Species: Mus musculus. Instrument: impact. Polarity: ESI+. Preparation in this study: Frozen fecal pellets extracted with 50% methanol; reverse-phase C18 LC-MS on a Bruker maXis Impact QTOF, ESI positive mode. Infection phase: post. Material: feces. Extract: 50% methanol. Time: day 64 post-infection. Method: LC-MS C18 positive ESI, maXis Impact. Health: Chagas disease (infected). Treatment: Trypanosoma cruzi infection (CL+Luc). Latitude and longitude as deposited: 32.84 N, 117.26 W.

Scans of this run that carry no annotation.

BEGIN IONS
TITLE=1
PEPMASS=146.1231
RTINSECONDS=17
67.063 4
84.051 73
84.088 100
85.092 5
87.051 44
102.061 4
102.098 8
144.111 4
146.123 24
END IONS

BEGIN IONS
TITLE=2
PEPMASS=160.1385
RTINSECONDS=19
60.091 13
83.056 16
84.052 11
85.021 9
101.066 39
103.031 15
105.010 12
115.029 6
119.025 9
121.039 16
131.025 11
133.040 27
151.050 14
160.138 100
END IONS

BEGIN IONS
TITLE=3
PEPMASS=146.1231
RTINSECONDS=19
67.064 7
84.052 47
84.088 100
85.091 6
87.051 25
102.097 6
113.035 5
146.122 6
END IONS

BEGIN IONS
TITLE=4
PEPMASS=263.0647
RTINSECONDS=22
101.015 11
119.025 15
122.077 100
129.009 13
131.024 13
144.053 43
145.040 9
147.020 22
155.025 13
161.034 11
162.999 24
173.035 21
190.994 29
218.988 39
END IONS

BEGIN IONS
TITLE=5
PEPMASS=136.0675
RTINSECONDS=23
92.031 16
93.051 6
94.047 10
110.041 17
119.041 100
120.043 5
121.046 5
136.067 38
END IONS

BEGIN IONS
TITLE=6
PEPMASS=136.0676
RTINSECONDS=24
92.031 17
93.052 12
94.047 9
109.057 4
110.041 23
119.041 100
120.043 5
121.046 8
136.068 48
END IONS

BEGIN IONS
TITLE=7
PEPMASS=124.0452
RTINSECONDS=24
78.041 43
79.049 11
80.057 65
81.059 4
84.965 8
96.052 47
122.033 5
124.046 100
END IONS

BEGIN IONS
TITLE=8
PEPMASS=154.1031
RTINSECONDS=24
87.000 5
88.998 12
95.067 100
96.071 6
105.010 8
106.013 4
107.008 13
110.039 9
112.093 6
124.019 4
125.019 5
136.020 5
END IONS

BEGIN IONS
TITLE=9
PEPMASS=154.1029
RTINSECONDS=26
83.068 6
86.999 8
88.000 9
88.998 13
95.067 100
96.071 6
105.010 6
106.011 6
107.008 13
110.041 23
125.019 7
129.028 6
130.022 8
136.021 9
END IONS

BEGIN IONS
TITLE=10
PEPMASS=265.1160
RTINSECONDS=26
98.981 7
119.025 7
122.077 100
129.008 7
136.068 7
137.113 12
144.053 39
147.019 9
155.023 6
161.034 7
173.033 8
190.993 11
218.990 11
221.170 15
END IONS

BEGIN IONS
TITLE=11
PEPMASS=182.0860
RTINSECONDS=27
91.061 100
95.055 49
104.113 8
105.052 9
107.055 19
118.071 8
119.055 63
123.050 50
131.025 22
136.081 78
147.049 8
148.046 8
149.035 20
174.988 8
END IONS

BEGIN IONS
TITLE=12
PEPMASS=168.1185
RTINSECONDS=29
83.068 6
84.967 70
95.067 100
96.063 7
102.976 13
105.051 7
109.082 6
112.095 14
124.081 6
132.050 6
134.066 57
145.988 6
152.077 11
163.993 11
END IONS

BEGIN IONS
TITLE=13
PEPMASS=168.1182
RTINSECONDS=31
84.967 100
95.066 60
100.081 8
102.976 12
105.054 7
106.071 12
109.080 6
112.095 16
132.046 8
134.066 38
152.078 9
155.991 6
163.997 8
164.997 11
END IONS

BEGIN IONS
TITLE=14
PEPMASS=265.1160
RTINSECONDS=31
98.982 17
122.078 100
136.067 40
137.113 75
144.053 47
147.021 16
155.025 17
163.000 16
173.036 19
190.993 24
205.175 16
218.987 39
221.169 96
246.091 14
END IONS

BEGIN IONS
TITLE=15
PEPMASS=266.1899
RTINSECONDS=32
84.087 14
122.077 61
136.068 100
137.052 12
137.113 71
144.054 29
162.998 16
166.078 24
190.991 13
205.174 13
218.988 32
221.168 99
222.171 12
266.190 47
END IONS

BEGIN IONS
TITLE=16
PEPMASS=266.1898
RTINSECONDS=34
84.089 10
98.982 8
122.078 43
136.067 87
137.052 15
137.113 55
144.053 18
150.060 8
162.999 10
166.077 22
218.986 11
221.169 100
222.173 13
266.189 33
END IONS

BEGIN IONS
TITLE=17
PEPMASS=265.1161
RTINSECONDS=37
98.983 13
122.077 90
136.067 90
137.113 72
144.053 33
150.062 21
152.062 12
166.078 37
189.012 14
205.173 14
221.170 100
222.173 20
234.954 10
246.092 22
END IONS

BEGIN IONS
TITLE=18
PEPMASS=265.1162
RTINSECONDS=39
98.982 11
122.078 87
136.068 100
137.050 14
137.113 50
144.053 27
150.060 18
166.077 56
171.004 10
189.013 17
205.176 10
221.169 69
234.956 17
246.093 16
END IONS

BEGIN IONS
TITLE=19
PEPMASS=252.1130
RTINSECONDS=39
118.072 8
136.068 100
137.053 18
148.067 7
149.076 17
150.060 6
161.076 12
162.062 6
163.055 9
180.057 5
193.065 7
208.065 6
232.086 8
234.955 18
END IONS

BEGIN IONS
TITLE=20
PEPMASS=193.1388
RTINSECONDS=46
84.088 9
107.057 14
135.051 16
135.097 28
136.056 6
136.105 9
147.005 5
149.054 5
149.112 18
150.099 6
150.120 5
172.959 5
175.128 11
193.139 100
END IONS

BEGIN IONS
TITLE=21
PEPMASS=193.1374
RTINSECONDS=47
84.088 7
98.983 8
107.057 6
110.068 5
120.051 6
133.083 6
135.049 15
135.096 21
148.078 5
149.113 17
172.957 9
175.132 10
176.984 5
193.138 100
END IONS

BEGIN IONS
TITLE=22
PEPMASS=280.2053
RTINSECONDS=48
70.074 6
84.087 16
120.088 11
123.097 16
136.082 6
149.111 6
151.128 36
219.190 15
232.111 7
233.169 6
235.185 100
236.189 10
236.955 9
280.207 40
END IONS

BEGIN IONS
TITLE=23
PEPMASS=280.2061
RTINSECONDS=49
84.086 8
120.088 8
123.098 7
150.083 6
151.128 48
152.132 6
177.143 5
213.928 11
219.189 15
235.185 100
236.187 10
236.212 6
236.955 11
280.207 57
END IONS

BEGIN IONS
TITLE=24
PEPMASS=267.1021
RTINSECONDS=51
84.088 12
120.051 100
120.087 48
122.077 12
123.050 9
136.069 23
137.051 10
137.113 16
144.054 10
152.066 9
190.965 9
221.170 30
234.958 27
248.970 8
END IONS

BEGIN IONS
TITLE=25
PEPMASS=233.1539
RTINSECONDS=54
84.967 32
86.104 57
110.983 30
128.114 64
132.017 28
136.083 29
168.930 24
170.970 33
186.941 64
198.933 77
201.929 27
201.949 26
204.956 31
216.944 100
END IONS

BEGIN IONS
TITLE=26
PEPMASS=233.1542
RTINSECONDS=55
70.073 19
74.069 77
86.104 100
95.056 19
132.109 37
142.129 20
158.934 34
174.989 27
176.943 20
185.934 29
198.932 32
216.947 73
230.934 20
END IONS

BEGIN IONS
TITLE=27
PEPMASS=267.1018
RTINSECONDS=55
92.056 11
120.050 100
120.086 14
121.051 9
122.078 9
123.052 12
134.066 9
136.068 15
137.113 13
150.060 9
152.076 6
165.061 7
221.171 19
234.956 10
END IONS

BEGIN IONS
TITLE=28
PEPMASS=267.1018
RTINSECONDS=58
92.056 6
110.077 4
120.050 100
120.086 5
123.051 12
134.066 7
136.068 5
137.113 6
150.060 7
152.077 15
154.946 6
165.061 6
221.169 11
234.958 7
END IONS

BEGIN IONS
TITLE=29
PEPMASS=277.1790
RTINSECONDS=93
84.968 5
100.082 21
118.092 13
136.083 5
169.939 6
186.941 6
198.935 7
203.948 4
213.927 5
216.946 19
234.955 100
235.954 18
236.954 10
252.966 36
END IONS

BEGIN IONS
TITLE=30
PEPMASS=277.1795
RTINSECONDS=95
100.082 25
118.092 21
136.080 7
198.934 12
203.946 5
216.947 17
234.956 100
235.954 9
236.953 14
252.966 29
END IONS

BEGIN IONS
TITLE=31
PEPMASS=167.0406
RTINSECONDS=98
84.967 100
102.977 23
120.987 13
END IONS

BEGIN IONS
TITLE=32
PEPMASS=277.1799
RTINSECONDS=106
82.073 4
100.082 45
118.092 35
136.081 5
198.935 8
216.945 15
234.955 100
235.956 17
236.957 7
252.967 23
END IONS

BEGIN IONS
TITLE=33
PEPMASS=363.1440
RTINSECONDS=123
86.042 20
144.087 10
150.059 7
176.079 6
232.111 7
260.105 30
278.118 34
304.097 100
305.099 13
336.922 5
337.203 7
338.907 12
END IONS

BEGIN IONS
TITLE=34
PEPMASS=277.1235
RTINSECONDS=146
100.082 7
144.086 7
156.085 8
158.102 7
168.086 8
183.037 10
198.933 9
201.050 10
216.946 25
234.955 100
235.956 16
236.954 7
245.037 13
252.964 26
END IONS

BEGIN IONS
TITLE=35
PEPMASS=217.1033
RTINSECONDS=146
98.982 5
116.992 7
128.990 6
143.007 6
143.080 15
144.086 100
145.087 9
154.128 16
169.080 7
172.139 5
198.937 7
END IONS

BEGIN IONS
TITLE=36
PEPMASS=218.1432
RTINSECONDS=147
91.063 6
105.049 5
107.057 4
109.107 5
117.078 6
143.079 14
144.086 100
145.090 19
154.128 37
155.068 5
172.140 11
194.947 5
212.027 5
END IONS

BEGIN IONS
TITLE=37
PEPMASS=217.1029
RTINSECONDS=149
117.074 5
130.070 4
143.079 6
144.087 100
145.092 5
154.128 14
155.065 6
172.135 4
END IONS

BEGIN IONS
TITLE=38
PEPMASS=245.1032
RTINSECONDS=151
129.077 17
156.086 47
173.084 12
182.068 15
202.077 75
203.083 16
214.077 18
215.085 100
216.092 17
217.100 61
218.110 16
230.108 89
231.109 11
245.104 15
END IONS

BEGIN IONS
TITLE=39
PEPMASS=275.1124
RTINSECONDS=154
156.085 9
162.061 19
164.075 8
168.086 7
169.082 7
184.078 6
198.935 9
216.945 14
234.956 100
235.961 9
236.956 9
238.185 12
252.966 30
275.112 19
END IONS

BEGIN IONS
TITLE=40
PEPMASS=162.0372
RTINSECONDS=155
89.046 33
91.060 4
106.070 6
107.055 11
116.056 100
117.062 10
133.057 9
134.066 37
143.042 6
144.050 63
145.055 10
146.066 7
148.046 5
END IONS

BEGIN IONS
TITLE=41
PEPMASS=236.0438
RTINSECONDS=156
116.055 8
134.066 12
144.050 14
146.065 6
162.060 100
163.063 7
164.076 10
192.039 8
202.023 7
208.036 6
210.049 11
218.016 5
220.031 12
228.058 8
END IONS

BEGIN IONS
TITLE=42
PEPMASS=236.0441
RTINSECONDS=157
116.056 12
134.066 12
144.050 16
162.060 100
163.063 7
164.075 5
192.038 5
202.022 9
208.031 4
210.048 14
220.033 14
228.059 12
END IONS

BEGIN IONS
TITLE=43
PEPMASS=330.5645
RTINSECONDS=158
162.061 100
163.064 9
202.022 6
208.065 10
210.049 8
220.033 10
228.059 6
238.043 15
246.012 6
254.038 7
256.053 15
264.022 16
282.033 41
300.043 6
END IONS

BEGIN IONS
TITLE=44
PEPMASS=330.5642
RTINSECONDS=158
162.060 100
163.063 9
202.023 6
208.065 9
210.049 8
220.033 8
228.059 6
238.043 14
246.011 5
254.038 7
256.053 14
264.022 16
282.033 39
300.043 7
END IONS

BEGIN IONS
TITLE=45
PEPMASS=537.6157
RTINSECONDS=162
162.060 100
163.064 11
190.055 28
208.065 63
209.068 8
246.011 6
264.021 19
282.032 51
283.036 7
300.042 10
453.063 70
454.066 17
471.073 25
472.076 6
END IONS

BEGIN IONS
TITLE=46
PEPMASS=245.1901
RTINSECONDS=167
86.104 14
116.055 8
134.067 11
144.049 10
162.060 100
163.062 7
192.039 13
202.022 8
208.032 6
210.048 20
220.033 13
228.059 16
236.025 8
238.043 24
END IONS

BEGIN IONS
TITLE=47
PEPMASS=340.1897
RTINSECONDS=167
94.071 6
110.077 9
121.081 15
129.109 6
147.061 100
162.060 20
178.079 14
202.021 7
238.044 7
256.053 10
264.022 9
282.031 23
322.179 20
340.191 8
END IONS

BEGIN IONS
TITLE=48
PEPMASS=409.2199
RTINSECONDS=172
86.105 20
117.060 54
132.109 29
136.082 21
146.086 32
162.060 30
196.101 19
215.144 24
232.123 19
233.153 49
250.132 100
251.137 18
282.032 16
409.223 35
END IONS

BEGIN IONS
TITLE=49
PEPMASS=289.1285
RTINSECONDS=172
86.103 9
130.128 12
156.088 9
183.096 17
202.023 15
217.110 100
220.031 17
228.060 9
238.041 19
254.040 9
256.052 15
264.023 13
282.029 26
289.130 56
END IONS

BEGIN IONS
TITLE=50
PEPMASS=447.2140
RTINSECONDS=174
145.034 42
146.036 5
149.065 5
162.061 6
175.045 11
177.059 100
178.064 13
201.057 4
311.096 8
312.098 4
323.093 4
445.183 4
END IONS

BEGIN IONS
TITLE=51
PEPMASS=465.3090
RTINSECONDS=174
84.089 9
100.082 56
110.076 8
129.110 8
130.092 58
162.061 8
171.154 37
201.164 26
208.074 9
209.109 13
220.135 10
237.103 18
349.213 12
465.309 100
END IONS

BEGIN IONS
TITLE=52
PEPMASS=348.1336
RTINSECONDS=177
105.064 9
129.108 9
132.050 55
133.054 8
162.061 8
188.096 8
244.112 47
248.144 20
300.017 13
328.008 13
329.113 15
330.124 96
331.126 17
348.134 100
END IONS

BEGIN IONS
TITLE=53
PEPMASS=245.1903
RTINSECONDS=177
84.086 9
86.104 100
91.062 10
103.060 19
105.062 6
107.054 6
131.054 6
132.051 9
140.059 12
140.078 7
162.063 17
220.034 8
228.063 8
238.044 12
END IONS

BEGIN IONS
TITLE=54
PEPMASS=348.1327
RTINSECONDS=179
132.050 70
146.066 31
170.088 26
188.097 44
211.091 23
244.112 36
248.145 38
284.021 72
300.015 23
302.030 35
329.118 40
330.024 35
330.123 100
348.133 97
END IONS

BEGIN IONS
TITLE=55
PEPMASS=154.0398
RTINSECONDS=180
101.044 6
116.056 5
117.064 10
128.055 100
129.055 11
130.056 5
130.068 8
145.059 13
146.066 74
END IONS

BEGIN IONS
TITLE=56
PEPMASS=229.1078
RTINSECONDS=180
115.061 11
128.056 26
130.071 6
143.077 7
146.065 77
147.069 5
158.102 12
168.083 8
183.096 100
184.010 5
184.100 14
202.023 22
220.032 33
229.105 15
END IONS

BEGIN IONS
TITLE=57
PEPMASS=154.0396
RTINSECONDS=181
105.050 5
117.062 6
128.055 100
129.055 15
130.070 6
145.059 9
146.065 62
147.071 6
END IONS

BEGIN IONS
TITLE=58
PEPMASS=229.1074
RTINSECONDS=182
115.059 11
128.056 23
130.071 6
142.070 9
146.066 82
147.070 8
158.100 9
183.096 100
184.012 11
184.099 8
202.022 24
220.033 39
222.050 8
229.105 15
END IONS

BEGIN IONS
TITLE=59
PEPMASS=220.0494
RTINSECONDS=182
128.054 11
130.071 5
132.049 6
144.049 5
146.066 100
147.070 17
162.061 16
169.026 7
184.011 8
192.037 8
202.021 15
208.035 5
210.049 7
218.017 7
END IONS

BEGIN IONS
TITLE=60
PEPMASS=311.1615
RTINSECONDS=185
81.041 6
84.086 8
96.051 7
110.077 6
129.109 11
136.046 100
137.047 6
146.066 7
151.055 6
162.062 7
266.033 6
268.135 6
309.139 6
311.159 21
END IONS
